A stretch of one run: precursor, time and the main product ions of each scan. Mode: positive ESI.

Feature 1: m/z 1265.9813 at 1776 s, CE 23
149.943=799, 193.889=695, 202.988=799, 285.232=999, 294.724=747, 387.390=825, 410.011=755, 605.010=860, 654.125=795, 1187.649=822

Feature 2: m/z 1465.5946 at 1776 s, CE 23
153.195=777, 244.859=904, 511.899=811, 564.292=852, 654.045=869, 947.180=990, 947.678=849, 1389.566=863, 1439.406=999

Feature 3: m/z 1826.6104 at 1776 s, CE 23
157.481=962, 175.538=855, 208.845=916, 214.235=999, 226.452=914, 350.315=991, 440.905=869, 465.048=934, 616.330=862, 910.449=961, 920.310=894, 1152.445=922, 1154.022=974, 1231.631=893

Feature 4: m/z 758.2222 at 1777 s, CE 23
149.045=102, 167.056=111, 202.066=84, 221.085=159, 239.095=221, 281.051=344, 295.103=134, 299.062=999, 341.018=114, 355.070=461, 359.029=542, 415.036=526, 429.089=721, 503.107=567

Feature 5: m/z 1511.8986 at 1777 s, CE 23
529.642=981, 558.553=892, 655.267=999, 658.985=955, 696.604=911, 1086.316=921, 1500.876=859

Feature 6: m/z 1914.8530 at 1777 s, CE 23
527.883=999, 1019.130=988

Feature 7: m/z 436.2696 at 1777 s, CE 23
79.906=999, 162.061=958, 230.914=918, 381.176=937, 387.967=993

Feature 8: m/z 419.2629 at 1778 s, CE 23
56.805=999, 117.458=931, 264.824=899, 337.437=889

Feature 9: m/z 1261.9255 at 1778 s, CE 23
187.791=736, 192.090=691, 215.093=662, 311.808=619, 343.706=753, 454.923=740, 800.155=680, 900.877=682, 969.441=999

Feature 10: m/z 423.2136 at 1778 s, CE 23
71.006=67, 82.006=70, 168.915=78, 175.060=77, 380.919=80, 423.214=999

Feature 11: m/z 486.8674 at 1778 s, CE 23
69.445=928, 86.067=991, 87.116=906, 87.418=857, 93.062=927, 137.490=999, 193.533=943

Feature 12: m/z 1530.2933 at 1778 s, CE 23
166.442=794, 177.578=868, 254.988=999, 283.683=766, 495.361=818, 687.386=991, 702.480=876, 774.416=797, 946.388=991, 1018.102=839, 1080.128=899, 1343.642=929

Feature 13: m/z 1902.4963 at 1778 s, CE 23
175.127=999, 214.529=734, 342.910=696, 437.935=810, 446.675=799, 820.661=699, 1248.328=791, 1420.382=761, 1458.924=984, 1649.824=897

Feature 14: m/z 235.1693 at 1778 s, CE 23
88.978=10, 122.080=10, 129.101=10, 210.827=9, 235.169=999

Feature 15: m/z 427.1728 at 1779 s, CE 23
51.392=206, 61.494=208, 93.261=202, 93.564=208, 427.172=999

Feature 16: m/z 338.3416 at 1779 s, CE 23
88.978=421, 104.070=278, 218.168=296, 262.117=288, 338.343=999

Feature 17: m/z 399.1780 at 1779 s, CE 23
107.900=23, 108.958=23, 147.127=26, 176.816=24, 399.178=999

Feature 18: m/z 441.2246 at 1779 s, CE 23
206.815=38, 213.808=44, 289.742=44, 441.224=999

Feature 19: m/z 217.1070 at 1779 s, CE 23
82.881=322, 103.050=211, 134.889=276, 155.070=390, 199.096=251, 217.107=999

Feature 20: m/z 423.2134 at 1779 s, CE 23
76.938=827, 88.978=908, 122.044=999, 124.085=946, 137.126=966, 169.087=873, 345.181=863

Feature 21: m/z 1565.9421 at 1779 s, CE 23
197.493=651, 492.092=799, 542.032=693, 563.553=799, 694.019=765, 719.703=771, 815.412=663, 1301.159=999

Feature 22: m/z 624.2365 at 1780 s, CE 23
96.034=575, 164.879=597, 184.135=517, 239.095=844, 295.103=999, 449.237=575

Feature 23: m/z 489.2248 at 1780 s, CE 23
140.175=60, 311.910=64, 384.225=60, 489.225=999

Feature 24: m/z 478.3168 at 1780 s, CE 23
107.928=819, 217.179=834, 359.123=999, 387.754=937

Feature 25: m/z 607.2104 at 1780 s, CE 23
122.117=896, 128.016=808, 144.177=866, 203.891=999, 336.342=838, 377.972=762, 469.114=888, 575.657=869

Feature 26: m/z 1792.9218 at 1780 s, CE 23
152.606=923, 171.511=881, 193.336=836, 223.231=948, 242.038=824, 278.750=950, 414.608=803, 424.379=992, 516.619=987, 1756.907=999

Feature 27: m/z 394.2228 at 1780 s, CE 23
57.074=873, 88.978=902, 139.858=999, 159.820=833, 194.959=824

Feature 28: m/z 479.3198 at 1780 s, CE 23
107.937=881, 159.039=951, 261.705=918, 265.328=999

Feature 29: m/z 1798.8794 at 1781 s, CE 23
157.907=962, 164.108=985, 170.528=878, 285.679=932, 1046.067=999

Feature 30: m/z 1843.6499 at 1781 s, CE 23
201.774=885, 242.974=722, 270.280=761, 275.517=755, 289.107=713, 316.254=737, 486.949=743, 554.138=747, 604.095=803, 1165.326=906, 1833.662=999

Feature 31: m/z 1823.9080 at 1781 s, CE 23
153.533=841, 521.272=781, 1054.977=858, 1124.973=918, 1458.351=999

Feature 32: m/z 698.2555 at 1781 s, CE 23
80.948=873, 96.037=629, 176.097=636, 180.981=588, 221.084=742, 239.094=775, 292.149=630, 295.103=999, 369.123=797, 371.960=647, 664.851=672

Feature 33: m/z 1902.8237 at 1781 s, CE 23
240.820=867, 446.953=999

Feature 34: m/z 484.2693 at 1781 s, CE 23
240.220=593, 250.933=656, 320.353=755, 428.669=670, 484.271=999

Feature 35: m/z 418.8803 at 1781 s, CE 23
69.986=705, 97.026=723, 100.136=599, 153.153=623, 171.805=684, 224.283=785, 247.087=768, 330.786=606, 350.893=999, 358.983=905, 400.321=679

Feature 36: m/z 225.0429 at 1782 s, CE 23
120.064=244, 163.039=274, 219.149=244, 225.043=999

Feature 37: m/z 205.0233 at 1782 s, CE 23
66.099=89, 88.978=156, 205.023=999

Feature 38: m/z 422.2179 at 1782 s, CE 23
60.933=972, 75.989=890, 128.014=999, 240.016=940, 403.228=914

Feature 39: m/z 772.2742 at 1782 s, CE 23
84.906=866, 102.132=999, 177.855=892, 211.043=884, 211.942=805, 343.251=977, 353.903=809

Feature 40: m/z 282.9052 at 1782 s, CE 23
53.023=956, 58.022=999, 99.980=937, 152.125=983, 157.808=994

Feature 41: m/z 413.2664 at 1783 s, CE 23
98.206=157, 116.405=156, 166.940=157, 379.983=152, 413.267=999

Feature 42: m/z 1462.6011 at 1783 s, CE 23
189.868=632, 202.089=999, 514.405=601, 525.060=561, 878.716=548, 931.449=654, 1077.855=649, 1213.821=604

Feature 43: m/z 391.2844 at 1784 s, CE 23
56.271=922, 61.514=698, 75.717=830, 95.145=846, 107.890=862, 355.811=999

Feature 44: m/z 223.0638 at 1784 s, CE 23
53.047=197, 74.939=183, 76.931=175, 169.940=184, 214.814=178, 223.064=999

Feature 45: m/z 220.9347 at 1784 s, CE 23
54.180=254, 58.650=190, 62.798=182, 83.793=184, 87.528=192, 90.977=999, 132.296=202, 141.396=217, 202.066=285

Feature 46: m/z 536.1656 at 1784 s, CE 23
257.872=350, 275.854=304, 281.050=424, 299.062=999, 463.237=347, 503.108=429

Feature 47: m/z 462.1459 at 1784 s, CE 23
88.978=999, 147.187=738, 159.164=682, 168.824=640, 222.918=725, 288.742=792, 300.670=838

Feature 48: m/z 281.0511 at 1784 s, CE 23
88.818=992, 92.107=887, 108.335=924, 151.768=962, 165.306=969, 241.290=936, 279.373=910, 281.052=999

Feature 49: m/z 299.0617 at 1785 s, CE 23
73.087=962, 145.077=939, 215.776=999, 245.893=843

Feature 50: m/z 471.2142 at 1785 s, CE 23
67.067=182, 105.041=204, 120.848=175, 230.956=188, 252.876=176, 291.229=176, 329.100=161, 471.214=999

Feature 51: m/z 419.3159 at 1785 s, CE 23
61.094=615, 71.891=790, 202.089=999, 407.903=710

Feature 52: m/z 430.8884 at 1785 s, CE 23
55.008=292, 76.090=323, 93.110=284, 96.035=308, 96.968=288, 255.227=301, 302.887=328, 310.902=288, 360.032=338, 361.026=999

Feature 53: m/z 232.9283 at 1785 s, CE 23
71.929=999, 184.940=843, 232.929=914

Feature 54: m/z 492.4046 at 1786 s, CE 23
289.043=999, 312.720=999, 333.360=994, 470.220=823

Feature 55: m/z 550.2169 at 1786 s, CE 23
60.587=992, 80.913=988, 153.198=871, 187.900=919, 205.380=999

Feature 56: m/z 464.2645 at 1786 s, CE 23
83.910=999, 191.770=830, 203.133=861, 380.721=856, 387.364=963

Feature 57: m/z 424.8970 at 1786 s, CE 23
151.147=752, 287.130=999, 405.873=893

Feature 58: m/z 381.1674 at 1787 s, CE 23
54.956=48, 134.131=48, 152.156=52, 190.011=59, 202.065=91, 206.033=52, 329.727=52, 349.969=58, 381.167=999

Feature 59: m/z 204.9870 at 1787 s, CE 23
84.053=98, 88.978=170, 89.062=106, 103.975=108, 107.005=126, 127.837=91, 133.971=99, 167.062=90, 202.066=155, 204.987=999

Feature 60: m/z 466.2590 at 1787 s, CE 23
69.896=891, 69.949=942, 78.935=916, 91.070=943, 123.109=971, 266.242=869, 375.134=959, 390.183=999

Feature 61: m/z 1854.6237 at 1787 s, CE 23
168.987=838, 224.147=882, 307.950=890, 401.910=912, 597.642=871, 1210.118=999

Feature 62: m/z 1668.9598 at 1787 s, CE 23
178.889=999, 182.052=847, 306.040=897, 349.304=822, 518.003=825, 532.815=852, 699.094=877, 705.089=825, 822.571=855, 926.015=982, 1003.189=921, 1159.147=880, 1411.939=896

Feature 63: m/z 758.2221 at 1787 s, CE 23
149.045=83, 167.056=78, 221.085=144, 225.043=101, 239.095=164, 281.051=306, 295.104=62, 299.061=999, 341.018=109, 355.070=375, 359.028=291, 415.036=395, 429.089=453, 503.107=447

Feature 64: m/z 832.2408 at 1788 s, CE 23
88.061=197, 221.933=240, 281.051=242, 299.061=191, 355.070=999, 356.072=805, 370.226=199, 374.077=185, 598.633=229

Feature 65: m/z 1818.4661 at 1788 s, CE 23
160.453=824, 187.800=939, 209.403=896, 344.978=859, 361.646=913, 433.374=841, 595.022=846, 1488.703=999

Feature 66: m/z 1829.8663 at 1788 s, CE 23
168.622=710, 174.878=724, 186.406=748, 212.228=913, 245.518=844, 460.755=764, 567.525=757, 686.427=951, 1378.979=791, 1497.948=787, 1517.376=999, 1537.925=837

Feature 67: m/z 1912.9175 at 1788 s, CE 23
163.422=901, 237.309=734, 287.812=999, 439.917=773, 496.726=776, 737.408=792, 1098.343=880, 1110.098=891, 1492.181=908, 1852.226=964, 1898.240=945

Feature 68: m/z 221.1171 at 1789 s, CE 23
62.069=55, 70.078=53, 85.028=69, 90.977=358, 99.068=61, 202.066=91, 221.117=999

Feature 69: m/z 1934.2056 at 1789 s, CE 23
221.712=890, 343.054=861, 572.731=871, 727.435=808, 790.603=980, 1073.038=997, 1731.317=999

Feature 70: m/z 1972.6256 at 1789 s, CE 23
162.940=789, 202.066=807, 333.308=823, 378.023=999, 483.592=854, 553.970=914, 557.516=852, 793.525=817, 1230.224=941, 1495.075=901, 1643.237=879

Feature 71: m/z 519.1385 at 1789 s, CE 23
56.073=884, 100.941=999, 274.814=973, 299.061=953, 392.009=779

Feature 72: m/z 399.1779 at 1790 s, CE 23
188.917=22, 206.785=22, 224.803=23, 335.828=28, 399.178=999

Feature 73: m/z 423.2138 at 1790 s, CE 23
128.947=68, 213.272=81, 223.840=69, 293.005=73, 311.661=71, 312.183=64, 334.087=67, 423.214=999

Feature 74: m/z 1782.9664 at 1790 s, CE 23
169.532=782, 185.114=869, 200.554=826, 202.525=752, 249.463=744, 265.614=756, 340.643=812, 352.368=809, 395.241=818, 437.457=802, 472.739=757, 765.869=800, 1182.067=999, 1643.760=885

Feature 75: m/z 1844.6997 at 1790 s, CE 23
184.152=999, 221.986=831, 222.576=757, 342.283=751, 342.311=858, 419.166=767, 611.338=734, 634.281=898

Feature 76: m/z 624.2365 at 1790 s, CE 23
88.978=818, 117.989=741, 205.925=627, 219.956=677, 239.095=999, 292.768=695, 296.283=660, 478.699=820, 574.054=704

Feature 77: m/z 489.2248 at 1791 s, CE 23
62.074=59, 71.895=65, 171.158=65, 180.887=56, 203.070=60, 316.809=61, 418.996=77, 489.225=999

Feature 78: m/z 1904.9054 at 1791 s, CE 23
151.511=905, 223.863=862, 361.440=871, 430.919=851, 437.953=999, 824.644=839, 1010.250=851, 1365.407=959, 1471.192=959

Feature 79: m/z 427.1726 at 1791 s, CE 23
176.958=165, 183.800=177, 184.994=186, 196.840=162, 302.146=188, 341.341=156, 347.660=165, 425.011=209, 427.172=999

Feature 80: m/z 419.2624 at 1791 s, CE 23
71.477=850, 72.541=884, 73.973=886, 74.488=897, 82.419=827, 91.738=863, 97.375=889, 99.489=790, 129.190=999, 131.413=803, 160.728=878

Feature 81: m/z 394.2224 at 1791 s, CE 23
52.041=999, 197.099=969, 250.263=939

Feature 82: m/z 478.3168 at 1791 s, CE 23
57.381=842, 72.507=781, 79.443=940, 83.550=855, 106.059=786, 133.248=887, 289.892=999, 363.648=912

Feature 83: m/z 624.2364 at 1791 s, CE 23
140.988=887, 145.070=844, 174.845=891, 294.045=918, 326.871=879, 439.908=928, 504.123=999, 544.426=953, 553.301=979

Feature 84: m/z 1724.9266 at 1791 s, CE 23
270.033=789, 316.082=830, 334.300=699, 400.753=851, 485.700=801, 535.371=710, 641.475=824, 797.359=827, 1236.818=940, 1299.084=856, 1314.332=999, 1375.772=882

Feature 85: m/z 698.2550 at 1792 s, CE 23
75.999=399, 221.084=486, 239.094=999, 295.103=572, 369.121=983, 689.896=470

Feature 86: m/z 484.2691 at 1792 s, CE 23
60.067=393, 114.136=442, 119.874=430, 134.938=460, 148.930=430, 203.223=458, 268.178=530, 333.111=451, 357.066=466, 363.378=540, 425.187=474, 484.272=999

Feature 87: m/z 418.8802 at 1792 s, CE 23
52.077=899, 52.126=947, 64.734=963, 67.531=923, 70.661=999, 260.514=937, 281.445=903

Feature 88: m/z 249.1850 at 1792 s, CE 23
66.570=363, 105.757=341, 106.213=323, 131.258=287, 155.152=331, 249.185=999

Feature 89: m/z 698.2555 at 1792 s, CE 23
80.948=999, 82.944=657, 84.027=605, 179.205=607, 180.840=647, 285.127=582, 333.733=689, 613.804=792

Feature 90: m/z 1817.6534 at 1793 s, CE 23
313.131=947, 815.227=999, 1758.223=950

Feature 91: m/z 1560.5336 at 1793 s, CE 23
174.813=879, 314.114=847, 335.305=783, 385.430=712, 556.979=750, 672.464=932, 737.179=999

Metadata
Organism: Homo sapiens
MS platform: Thermo Orbitrap Exploris 240
Treatment: HCMV infection (TB40/E-GFP)
Material: cultured fibroblast cells
Time: 72 hours post infection
Strain: HFF-hTERT fibroblasts
Data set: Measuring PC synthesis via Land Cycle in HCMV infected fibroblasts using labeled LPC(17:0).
